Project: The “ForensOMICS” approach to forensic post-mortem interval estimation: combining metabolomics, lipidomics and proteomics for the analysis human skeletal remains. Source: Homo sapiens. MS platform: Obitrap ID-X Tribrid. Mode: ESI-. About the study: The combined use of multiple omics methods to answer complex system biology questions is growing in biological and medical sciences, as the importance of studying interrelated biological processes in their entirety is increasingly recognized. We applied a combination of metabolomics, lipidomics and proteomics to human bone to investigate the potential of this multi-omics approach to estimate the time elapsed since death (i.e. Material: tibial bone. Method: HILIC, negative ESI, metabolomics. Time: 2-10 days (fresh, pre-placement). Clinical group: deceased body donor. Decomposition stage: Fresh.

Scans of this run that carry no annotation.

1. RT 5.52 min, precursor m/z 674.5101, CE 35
mass,Int.
80.1077,113
189.8597,128
200.2348,148
560.2409,121
577.2061,129
607.2182,116
674.5105,999

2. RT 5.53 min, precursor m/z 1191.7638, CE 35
mass,Int.
126.8369,340
144.8843,407
174.1422,469
176.0193,426
230.2797,577
234.2492,440
264.8005,625
511.9525,509
714.3965,581
915.6001,999
1051.8354,640

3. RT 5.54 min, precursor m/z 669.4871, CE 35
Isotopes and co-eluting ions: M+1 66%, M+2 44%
mass,Int.
86.0202,111
112.8288,107
113.4421,124
173.4068,999
203.3172,138
209.0383,106
217.6889,107
246.0253,111

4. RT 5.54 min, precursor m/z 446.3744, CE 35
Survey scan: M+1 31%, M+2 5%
mass,Int.
68.9951,69
112.9848,121
133.8391,23
134.9146,24
163.0755,119
174.9550,38
250.1701,30
446.3744,999

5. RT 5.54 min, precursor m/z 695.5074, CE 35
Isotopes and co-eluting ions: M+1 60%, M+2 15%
mass,Int.
177.8194,983
178.8567,869
209.2489,899
227.9373,880
347.7303,896
490.1885,919
516.2514,888
560.4261,999

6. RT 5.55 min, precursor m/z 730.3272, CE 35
mass,Int.
100.9336,481
118.9224,98
158.9759,310
160.1841,97
187.0694,108
462.2878,648
552.3376,823
594.3356,165
594.3852,618
684.4352,999

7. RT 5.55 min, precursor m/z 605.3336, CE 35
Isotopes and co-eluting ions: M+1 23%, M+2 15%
mass,Int.
77.0932,129
100.9330,999
104.0394,123
112.9852,142
115.9200,620
135.8959,145
158.9746,860
190.8790,120
279.6956,129
410.4052,122

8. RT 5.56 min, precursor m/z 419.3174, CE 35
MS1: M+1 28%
mass,Int.
69.0607,208
72.0354,230
89.0237,999
95.8593,244
148.9559,531
162.0783,351
221.9706,245
284.9306,336
357.2812,573
372.3223,235
383.8832,228

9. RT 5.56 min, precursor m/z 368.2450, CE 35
mass,Int.
183.0490,151
199.0446,171
224.0760,456
266.0142,150
296.0969,445
318.9581,132
324.0913,999
345.8680,137

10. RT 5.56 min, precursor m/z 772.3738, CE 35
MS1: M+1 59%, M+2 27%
mass,Int.
100.0418,91
100.9329,434
102.9832,98
115.9200,382
158.9745,754
187.1147,162
240.9338,153
271.7615,188
284.8979,155
462.2842,999
498.2067,199
594.3811,842
726.4800,619

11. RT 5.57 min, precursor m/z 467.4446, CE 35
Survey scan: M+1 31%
mass,Int.
73.9640,149
79.0043,130
174.8567,140
212.8895,139
222.9720,129
262.1066,130
279.2085,131
467.4446,999

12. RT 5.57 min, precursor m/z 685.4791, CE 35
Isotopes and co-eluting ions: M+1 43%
mass,Int.
112.9848,999
119.9378,453
373.2071,513
375.0132,448
477.4088,479
636.6792,456
639.4127,716

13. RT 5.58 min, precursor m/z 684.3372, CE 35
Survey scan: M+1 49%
mass,Int.
112.9848,659
259.0166,206
290.7791,191
506.3199,999
638.4150,316

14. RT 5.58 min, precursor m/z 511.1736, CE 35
mass,Int.
74.8813,282
102.9562,956
110.1510,282
112.9849,436
220.1827,214
238.9308,330
304.9959,222
306.9174,338
315.0620,307
333.0717,999
391.0987,218
465.1683,614

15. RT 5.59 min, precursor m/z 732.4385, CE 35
mass,Int.
99.0434,221
271.2231,364
364.4346,372
377.1084,444
464.2839,390
554.3347,999
686.4312,930

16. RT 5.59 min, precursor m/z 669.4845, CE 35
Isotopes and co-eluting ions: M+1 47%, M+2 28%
mass,Int.
82.3247,146
115.1735,164
115.7188,145
122.5951,142
128.1847,162
130.3873,124
134.2354,158
154.3325,136
158.0229,126
173.4014,999
173.4110,726
196.4625,125
285.3552,157
295.0690,144
420.5534,156
465.6183,145

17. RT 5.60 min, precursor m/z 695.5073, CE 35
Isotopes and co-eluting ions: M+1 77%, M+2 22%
mass,Int.
131.1475,844
152.1084,885
339.4110,816
398.3352,874
404.2393,903
407.3117,785
496.4887,827
543.6509,999

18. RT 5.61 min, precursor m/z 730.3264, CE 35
mass,Int.
82.0058,137
82.0684,126
100.9336,388
115.9204,222
158.9753,369
242.8225,152
462.2877,946
479.5760,167
552.3380,677
587.5685,145
594.3847,484
681.8636,161
684.4357,999

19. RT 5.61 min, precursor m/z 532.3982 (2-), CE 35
mass,Int.
108.4703,121
119.3593,191
123.7620,153
124.3048,159
126.1711,162
134.1544,161
143.8566,176
147.2854,239
147.2947,361
147.3044,417
147.3129,881
147.3226,376
147.3312,281
147.3409,216
147.3585,184
151.8726,183
159.1507,182
173.4002,350
173.4094,999
191.9451,479
208.0753,196
264.2672,241
293.9964,212
332.9190,206
486.3931,851
994.2543,297

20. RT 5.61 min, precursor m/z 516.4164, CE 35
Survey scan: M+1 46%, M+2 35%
mass,Int.
72.2835,107
76.1739,125
90.0523,130
93.5280,105
171.1106,117
173.4078,999
271.4469,119
414.6197,137
442.3769,123

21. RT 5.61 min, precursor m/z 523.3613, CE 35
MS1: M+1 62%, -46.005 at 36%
mass,Int.
325.9245,577
373.3347,591
396.8367,683
469.2094,999
490.1535,666

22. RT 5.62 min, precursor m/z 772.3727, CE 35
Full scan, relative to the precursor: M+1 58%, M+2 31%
mass,Int.
90.8916,167
95.0944,128
96.9915,142
100.9329,999
101.0910,165
104.1223,187
105.8607,189
115.0336,169
115.9199,459
116.9124,164
158.9747,807
168.1534,225
184.7754,249
232.9418,249
244.9072,274
462.2843,769
519.7687,320
594.3815,899
726.4780,790
744.7201,281

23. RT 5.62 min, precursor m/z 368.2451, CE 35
mass,Int.
84.9912,186
105.8648,347
143.8691,210
183.0498,309
199.0440,275
224.0759,652
268.0656,274
296.0969,511
324.0921,999
326.9857,204

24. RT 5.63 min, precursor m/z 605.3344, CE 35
mass,Int.
100.9330,901
112.9849,111
115.9200,507
140.0005,100
149.8092,95
158.9745,999
332.1109,109
587.5214,104

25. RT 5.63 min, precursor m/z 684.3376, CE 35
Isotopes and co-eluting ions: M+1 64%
mass,Int.
85.8965,200
97.8982,199
112.9848,999
235.7443,182
413.3982,219
444.9752,203
496.5846,192
506.3207,649
536.5538,251
551.1083,230
638.4137,398

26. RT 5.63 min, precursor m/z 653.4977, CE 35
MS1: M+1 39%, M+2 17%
mass,Int.
110.9541,789
154.1263,999
354.0537,837
426.1754,935

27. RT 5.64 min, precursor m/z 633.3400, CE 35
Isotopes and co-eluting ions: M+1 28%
mass,Int.
174.9213,848
267.3261,852
274.9843,819
493.1296,999

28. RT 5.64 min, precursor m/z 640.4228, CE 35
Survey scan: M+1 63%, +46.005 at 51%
mass,Int.
100.9329,999
115.9200,559
135.0201,291
158.9747,850
191.1285,247
209.9185,287
213.2416,282
240.2792,280
241.7661,278
284.9212,294
410.9115,254
587.2535,286
606.9677,289

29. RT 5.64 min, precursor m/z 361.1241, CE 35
mass,Int.
61.9878,999
71.8847,92
114.0993,94
249.9654,89
250.1203,92

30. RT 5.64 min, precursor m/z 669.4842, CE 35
mass,Int.
151.0724,803
205.9651,781
256.1199,829
259.1808,932
286.7020,999
344.3489,989
402.9911,841
486.8498,778
510.2273,841
571.0786,859
634.1594,842

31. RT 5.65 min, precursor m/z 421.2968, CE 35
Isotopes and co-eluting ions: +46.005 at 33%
mass,Int.
73.0156,322
89.0239,999
96.1198,320
97.9210,319
148.9558,685
160.0660,380
174.9999,327
196.9431,321
208.1586,387
217.0656,285
242.7775,333
270.3268,326
357.2827,485

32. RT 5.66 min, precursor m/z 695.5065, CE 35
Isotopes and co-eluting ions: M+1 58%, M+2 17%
mass,Int.
105.8532,953
162.0486,954
167.1125,906
186.0671,767
219.2068,999
251.1294,716
409.0833,844
549.3931,887
623.1834,864

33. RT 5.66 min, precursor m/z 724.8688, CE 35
mass,Int.
90.9949,410
97.9269,318
112.9855,553
248.9002,999
248.9601,413
316.8865,581
325.6665,438
370.6727,398
408.1157,359
459.0067,377
513.9798,384
719.4934,428

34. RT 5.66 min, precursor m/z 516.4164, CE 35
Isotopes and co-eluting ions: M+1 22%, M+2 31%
mass,Int.
174.9551,999
186.1969,955
244.8847,994
307.0101,866
362.2451,906
495.7531,995

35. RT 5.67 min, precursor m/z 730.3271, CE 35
mass,Int.
100.9337,301
113.0037,121
115.9208,197
119.8821,107
158.9756,363
174.8828,108
221.8745,104
350.1650,97
375.2371,151
437.7416,100
458.9084,111
462.2876,577
477.8185,109
513.7957,133
517.8986,108
535.0561,120
552.3381,944
594.3860,592
684.4362,999

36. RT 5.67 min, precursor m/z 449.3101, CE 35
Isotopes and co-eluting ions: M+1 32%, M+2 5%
mass,Int.
83.9302,818
103.0055,964
120.9101,899
225.1836,786
254.1019,899
276.3044,999

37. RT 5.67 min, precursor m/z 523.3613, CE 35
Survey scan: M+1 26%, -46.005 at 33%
mass,Int.
76.9045,733
112.9852,999
178.1299,720
200.8076,825
206.8662,766
232.2276,799
256.7141,821
267.8521,759
301.0359,829
379.7087,957
383.3336,839
412.2730,807
444.2363,810
473.7742,784

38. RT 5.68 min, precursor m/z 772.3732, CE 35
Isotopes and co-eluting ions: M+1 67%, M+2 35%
mass,Int.
100.9329,524
113.9862,117
115.9202,387
149.1079,164
158.9745,999
169.0458,163
198.9205,171
201.2500,174
294.0030,193
446.5404,213
462.2852,763
534.1050,250
594.3810,960
726.4773,631

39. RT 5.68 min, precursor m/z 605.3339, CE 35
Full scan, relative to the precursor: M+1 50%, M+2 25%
mass,Int.
100.9329,999
112.9848,239
115.9201,469
126.1695,142
143.8685,139
158.9746,939
186.0358,162
235.2515,160
320.1113,158
329.3589,174
548.2703,158
592.7067,186

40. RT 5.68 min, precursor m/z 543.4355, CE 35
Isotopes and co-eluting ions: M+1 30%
mass,Int.
83.9479,792
125.9523,799
128.9373,999
209.0092,785
215.8808,923
236.8405,851
266.2464,867
371.1751,819
476.1516,845
